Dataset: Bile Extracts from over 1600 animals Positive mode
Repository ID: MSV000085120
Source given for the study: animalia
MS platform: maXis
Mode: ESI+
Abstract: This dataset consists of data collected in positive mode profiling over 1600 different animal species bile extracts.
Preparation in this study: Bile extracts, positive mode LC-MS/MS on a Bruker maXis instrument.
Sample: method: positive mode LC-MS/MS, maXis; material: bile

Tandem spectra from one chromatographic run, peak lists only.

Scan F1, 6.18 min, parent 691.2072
strong (>30%): 365.134
medium (5-30%): 366.137 363.071 349.060
weak (<5%): 367.142

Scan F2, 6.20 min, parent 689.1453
strong (>30%): 365.133 363.075 349.057
medium (5-30%): 349.233 366.136 364.077
weak (<5%): 350.062 163.074 351.230 350.232 367.067 361.230

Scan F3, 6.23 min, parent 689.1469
strong (>30%): 365.133 363.073
medium (5-30%): 366.140 349.058 361.226 349.235 364.075 363.250 351.244 365.261
weak (<5%): 350.062 365.053 365.210 367.207 327.077 163.075 342.097 350.239

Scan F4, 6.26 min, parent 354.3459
strong (>30%): 336.340 109.069 95.085 133.071 195.140 292.297 96.086 221.165 151.108 171.100 308.315 109.095 133.097 99.016 97.100 188.093 351.348 279.221 297.276 131.164 163.157 193.118

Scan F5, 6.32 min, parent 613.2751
strong (>30%): 335.123
medium (5-30%): 301.140 336.125
weak (<5%): 302.143 337.129 333.240 335.253

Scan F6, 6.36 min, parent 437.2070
strong (>30%): 297.063 315.074 241.000 409.188 353.128
medium (5-30%): 195.014 371.005 271.082 427.072 283.085 298.064 259.011 279.055 389.016 204.020 223.043 371.139 354.133 410.183 320.080 149.022 316.078

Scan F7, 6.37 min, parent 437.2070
strong (>30%): 297.061 353.122 240.999 315.068
medium (5-30%): 271.089 409.185 195.013 298.067 427.066 371.001 259.008 283.083 204.014 389.019 149.027 371.132 320.072 279.051 435.255 354.126 301.137 215.025

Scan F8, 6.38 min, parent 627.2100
strong (>30%): 301.139
medium (5-30%): 302.142 349.058
weak (<5%): 349.234 350.061 303.147 351.241

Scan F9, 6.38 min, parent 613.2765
strong (>30%): 335.123
medium (5-30%): 301.139 336.124 335.214 302.143
weak (<5%): 336.219 337.128

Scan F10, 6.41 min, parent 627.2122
strong (>30%): 301.140
medium (5-30%): 302.142 349.059
weak (<5%): 349.231 351.247 350.060 347.227 301.061 342.165 303.145

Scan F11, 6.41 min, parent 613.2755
strong (>30%): 335.124
medium (5-30%): 301.138 336.125 335.221 333.237 487.276 302.142
weak (<5%): 337.099 336.217 337.237 336.253

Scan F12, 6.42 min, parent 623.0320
strong (>30%): 623.032 540.007 301.139 327.076 477.989 558.016
medium (5-30%): 393.967 455.985 475.988 331.952 415.973 413.974 541.010 349.055 149.025 347.214 351.963 328.079 274.934 373.964 457.976 289.948

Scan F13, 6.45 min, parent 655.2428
strong (>30%): 301.142 375.244
medium (5-30%): 377.088 377.266 327.076 376.249 302.141 301.092 331.222 377.235 379.250 341.206 328.071
weak (<5%): 331.194 379.288 355.106 378.272 373.229 315.077 379.140 653.385 376.324

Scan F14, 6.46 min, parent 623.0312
strong (>30%): 623.033 540.005 301.140 477.989 327.079 558.018
medium (5-30%): 393.968 475.991 455.983 415.970 413.976 331.955 349.063 151.076 351.960 125.995 541.011 289.944 347.256 269.933 149.021 328.075

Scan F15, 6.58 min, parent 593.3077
strong (>30%): 315.155 301.140
medium (5-30%): 316.157 302.142 151.077
weak (<5%): 245.077 191.104 175.081

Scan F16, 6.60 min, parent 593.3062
strong (>30%): 315.155 301.139
medium (5-30%): 316.158 302.142 315.231 245.077 151.077
weak (<5%): 321.242

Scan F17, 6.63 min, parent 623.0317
strong (>30%): 623.032 540.005 301.140 477.988 327.076 297.240 558.017
medium (5-30%): 475.996 393.970 455.986 415.973 413.979 331.951 541.012 351.958 321.235 343.227 347.252 289.944 457.985 349.056 328.084

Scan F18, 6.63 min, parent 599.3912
strong (>30%): 321.239 301.138
medium (5-30%): 322.242 341.298 302.148 321.171 319.228 155.015 302.107 342.300 297.236 199.017 307.265
weak (<5%): 323.222 597.374 596.374 136.080 323.182 597.477 319.141 371.151 317.121

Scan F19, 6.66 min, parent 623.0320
strong (>30%): 623.032 540.004 301.140 477.986 327.076 475.996 558.015
medium (5-30%): 297.237 393.968 455.989 541.004 331.949 413.977 415.972 347.256 353.952 351.955 289.945 539.917 478.985 373.962 345.235

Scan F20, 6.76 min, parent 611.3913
strong (>30%): 333.237 301.139
medium (5-30%): 334.240 302.141 335.245
weak (<5%): 335.119 327.078 609.402 149.025 333.120

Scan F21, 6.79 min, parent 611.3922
strong (>30%): 301.140 333.237
medium (5-30%): 334.243 302.139 335.126 335.225
weak (<5%): 331.223 609.385 327.054 327.077 337.090 336.128 333.133 205.078 342.165 328.080 285.269 100.041 229.058 450.147

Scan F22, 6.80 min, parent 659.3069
strong (>30%): 333.237
medium (5-30%): 347.252 334.238 301.142 349.064 349.241 377.259 381.263 333.188 379.289 379.230 335.135 291.225 333.147 350.065 184.075 335.223 379.199 331.216 343.214 263.190 277.185

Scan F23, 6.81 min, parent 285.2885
strong (>30%): 130.161
medium (5-30%): 131.163 285.285 130.136 109.098
weak (<5%): 156.134 130.108 149.099 259.020 175.017 111.117

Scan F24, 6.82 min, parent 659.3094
strong (>30%): 333.240 334.234 349.056
medium (5-30%): 333.196 347.243 379.280 329.174 380.259 335.120 291.230 381.199 335.243 381.272 349.248 345.242 301.134 343.207 330.171 377.273 321.228 334.190 350.046

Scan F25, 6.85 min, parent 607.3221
strong (>30%): 329.171 301.140
medium (5-30%): 330.172 333.238 245.075 302.143 331.254 327.190
weak (<5%): 235.144 329.251 128.954 329.073 344.303 605.486 244.072 328.192 285.123 366.175 349.033 109.069 439.234 339.049

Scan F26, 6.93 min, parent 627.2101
strong (>30%): 301.138
medium (5-30%): 302.144 347.253 349.275 349.058 349.233 305.243
weak (<5%): 351.262 350.050 348.249 303.137 301.062 347.193 327.067 624.042 353.255 323.165

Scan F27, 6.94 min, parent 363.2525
strong (>30%): 251.046 363.251
medium (5-30%): 233.039 252.050 361.268 153.071 175.018 361.361 252.017 157.105 111.037
weak (<5%): 305.177 124.127 361.165 317.165 105.068

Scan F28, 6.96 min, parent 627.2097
strong (>30%): 301.139
medium (5-30%): 347.251 302.144 349.063 301.080 349.249 349.213
weak (<5%): 350.237 348.256 351.226 624.047 351.253 331.224 350.271 624.015 623.953 245.083 350.050 305.245 319.151 282.210 184.074

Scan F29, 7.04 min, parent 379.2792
strong (>30%): 118.090 377.253 379.276 187.153 133.098 184.079 131.087 377.320 213.230 320.214 263.251 121.102 377.207 263.098 107.054 233.182 308.235 179.139 232.072 292.151 321.207
medium (5-30%): 137.135

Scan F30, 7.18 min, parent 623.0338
strong (>30%): 540.007 623.030 477.989 558.019 393.972
medium (5-30%): 475.994 455.988 301.140 415.971 343.190 413.977 331.949 541.002 361.202 289.938 287.946 478.981 457.975 321.239 329.958 351.962 371.964

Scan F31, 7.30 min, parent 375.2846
strong (>30%): 375.285
medium (5-30%): 227.053 353.166 137.097 373.249
weak (<5%): 105.004 145.053 183.009 111.072 248.216 135.125 335.170 105.031 221.157 304.020 129.021

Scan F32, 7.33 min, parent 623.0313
strong (>30%): 540.007 623.031 477.990 558.018 393.968
medium (5-30%): 475.996 455.987 289.942 415.973 413.983 331.954 301.139 351.949 541.007 287.949 291.942 329.956 269.933 559.018 274.930 333.936 478.965

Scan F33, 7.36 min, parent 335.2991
strong (>30%): 149.024
medium (5-30%): 205.086 150.031 333.284 167.033 95.087 205.061 333.263
weak (<5%): 105.035 109.082 174.989 111.047 133.090 185.098 143.056 203.151 132.973 123.063 109.099 138.090 156.973 183.973

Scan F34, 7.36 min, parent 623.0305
strong (>30%): 623.030 540.001 477.993 558.015
medium (5-30%): 393.972 475.991 455.985 415.977 331.953 541.005 351.963 413.971 301.144 478.983 329.960 353.949 291.936 267.944 457.987 287.948 289.952 125.987

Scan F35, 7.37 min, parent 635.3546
strong (>30%): 357.203 301.138
medium (5-30%): 358.209 358.189 302.143 357.140 319.273 245.077 219.177 355.217 274.092 264.259 633.409 357.107
weak (<5%): 325.216 349.062 273.104 359.250 321.272 355.259 184.065 321.188

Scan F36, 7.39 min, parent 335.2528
strong (>30%): 149.025
medium (5-30%): 150.022 335.252 167.034 333.274 148.985 135.120 275.280
weak (<5%): 161.142 105.072 304.283 205.104 145.020 121.085

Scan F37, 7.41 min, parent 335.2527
strong (>30%): 149.024
medium (5-30%): 335.249 333.279 150.024 121.027 123.118 277.199 169.011
weak (<5%): 189.013 190.121 179.146 274.154 274.184 201.170 99.085

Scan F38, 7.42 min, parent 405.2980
strong (>30%): 120.082
medium (5-30%): 166.086 405.297 403.304 184.071 403.263
weak (<5%): 109.108 103.053 131.045 251.057 263.207 133.107 121.089 122.085 203.186 121.062 402.423 403.404 149.056 147.104 149.018 319.249

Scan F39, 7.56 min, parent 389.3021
strong (>30%): 389.299
medium (5-30%): 387.245 327.075 328.067 349.061 153.094 387.332
weak (<5%): 327.025 233.045 99.062 247.142 125.095 105.064

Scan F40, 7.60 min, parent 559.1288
strong (>30%): 559.132
medium (5-30%): 557.414
weak (<5%): 556.503 301.057 225.043 226.049 301.024 227.037 223.063 375.085 153.119 299.078 355.049 224.066 447.304 543.394 288.017 374.317 389.301 511.355 539.353 303.024

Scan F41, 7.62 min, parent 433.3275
strong (>30%): 433.327
medium (5-30%): 431.344 430.438 431.286 414.414 207.099
weak (<5%): 122.060 417.335 379.292 177.085 115.075 319.169 431.439 121.059 211.100 258.187 376.232

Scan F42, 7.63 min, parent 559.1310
strong (>30%): 559.130
weak (<5%): 223.062 227.041 225.049 224.069 301.055 556.509 358.067 355.077 359.069 557.460 357.054 287.010 302.146 228.033 557.354 557.395 301.214 226.050 300.052 229.043 285.008

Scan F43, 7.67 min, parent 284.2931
strong (>30%): 284.290
medium (5-30%): 121.093 135.120 149.127 214.213 95.088
weak (<5%): 173.108 133.076 145.104 107.063 106.037

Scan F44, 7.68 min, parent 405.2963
strong (>30%): 405.295 403.318
medium (5-30%): 402.410 184.079 403.247 109.108 264.260 335.259 403.430 360.320 362.319 140.090
weak (<5%): 403.125 121.105 237.105 333.218 360.273 137.133 124.992 292.065 187.079 361.331

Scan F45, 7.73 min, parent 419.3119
strong (>30%): 419.309 417.334
medium (5-30%): 416.422 417.436 333.252 416.399 400.351 151.069 347.269 344.329 123.047 137.105 140.073 334.197 334.320 386.321 186.098 209.115
weak (<5%): 149.122 152.139 373.351 146.989

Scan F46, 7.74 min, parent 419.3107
strong (>30%): 419.310 417.329
medium (5-30%): 416.405 417.429 321.148 181.087 277.200 417.226 263.203 291.226 349.266 165.058 179.175 348.281 321.122 234.160 204.166 347.260 167.052 379.258 181.045 223.096

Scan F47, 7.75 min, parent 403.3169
strong (>30%): 403.313
medium (5-30%): 193.118
weak (<5%): 401.262 159.115 401.319 223.159 174.127 219.114 393.978 169.032 119.087 361.290 166.089 199.166

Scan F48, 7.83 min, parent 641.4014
strong (>30%): 301.138 363.246
medium (5-30%): 302.143 251.122 363.334 364.248 139.001
weak (<5%): 365.263 364.341 365.236 303.137 361.306 342.176 363.146 252.122 406.293

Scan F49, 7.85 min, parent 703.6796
strong (>30%): 363.332 363.246
medium (5-30%): 364.335 361.307 364.254 365.262 251.124
weak (<5%): 184.075 362.306 404.361

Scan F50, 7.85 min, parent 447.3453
strong (>30%): 447.344
medium (5-30%): 445.325 445.358 392.234 444.454 444.336 445.462 403.304 165.155 444.403 207.012 109.105 388.325 124.126 405.371 445.437 121.104 120.089 96.087 379.307 402.362 122.112

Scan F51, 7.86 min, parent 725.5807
strong (>30%): 385.233
medium (5-30%): 386.235 363.251 363.333 361.306 251.125 364.335
weak (<5%): 365.256 363.205 447.340 383.253 381.272 426.258 362.307 403.303 287.128 382.274 383.293 364.256 184.069 301.142 389.309

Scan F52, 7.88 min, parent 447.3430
strong (>30%): 447.344 445.358
medium (5-30%): 444.452 445.456 161.136 213.154 197.103 428.413 444.396 445.289 416.405 386.300 432.356 177.160 159.133 261.126 431.326 109.100 305.209
weak (<5%): 217.167

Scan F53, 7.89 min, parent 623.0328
strong (>30%): 540.007 623.035 477.989
medium (5-30%): 393.967 558.020 475.987 455.984 331.952 415.971 413.982 329.954 351.955 301.146 541.005 289.942 373.973 457.987 265.942 309.950 478.981 248.983 245.941

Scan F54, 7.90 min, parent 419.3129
strong (>30%): 417.332 417.410 149.129 97.103 119.079 321.141
medium (5-30%): 161.134 120.078 137.131 347.294 137.074 401.306 283.262 174.144 319.255 223.096 416.419 96.086 120.056 120.964 238.144

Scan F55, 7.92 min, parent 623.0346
strong (>30%): 540.006 623.034 477.984 558.000
medium (5-30%): 475.980 393.966 455.991 331.957 301.140 413.972 415.973 541.007 245.931 478.986 291.939 351.966 373.973 457.971 559.028 287.943 289.940 352.943

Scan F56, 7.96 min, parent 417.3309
strong (>30%): 417.330
medium (5-30%): 415.315
weak (<5%): 251.042 377.308 415.280 270.227 414.418 131.085 207.109 105.059 201.174 377.290 331.216 262.242 217.201 319.199

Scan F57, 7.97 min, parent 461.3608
strong (>30%): 461.362
medium (5-30%): 459.356 458.468 283.168 423.328 459.485 403.316 429.367
weak (<5%): 458.355 418.370 335.252 415.353 417.359 401.351 389.266 303.267 263.170 421.301 315.158 419.305 446.762 205.157

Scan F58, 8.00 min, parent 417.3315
strong (>30%): 417.329
medium (5-30%): 415.278
weak (<5%): 251.026 247.218 251.049 415.417 191.067 185.215 249.119 361.234 191.033 386.263 247.172

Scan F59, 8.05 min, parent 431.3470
strong (>30%): 431.346
medium (5-30%): 429.335 429.297 361.302 319.254 145.103 189.130 333.277 263.164
weak (<5%): 150.131 414.326 416.328 125.082 136.118 321.267 230.196

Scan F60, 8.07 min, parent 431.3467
strong (>30%): 431.346
medium (5-30%): 429.331 429.285 361.298 135.081 416.316 263.203 158.961 362.312
weak (<5%): 221.118 205.126 305.237 155.149 168.114 333.278 206.997 334.279 347.296 353.282 226.148 96.077 141.075

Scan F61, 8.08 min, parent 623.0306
strong (>30%): 623.030 540.006 558.019 477.990 621.090
medium (5-30%): 393.971 620.093 475.990 413.974 415.977 455.989 351.948 540.998 269.933 331.950 477.930 539.898 621.429 329.956 457.986 301.138 333.937

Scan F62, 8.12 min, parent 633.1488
strong (>30%): 633.148
weak (<5%): 301.061 299.055 286.008 631.456 225.046 300.057 630.618 631.377 223.064 329.251 631.498 630.549 285.007 355.068 361.035 631.169 303.025 357.060 224.992 360.022 305.012

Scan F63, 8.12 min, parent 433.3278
strong (>30%): 433.328 431.343
medium (5-30%): 430.438 361.278 393.288 431.436 431.272 187.149 109.102
weak (<5%): 156.095 151.113 362.297 157.000 184.059 430.355 184.887 146.109 179.108
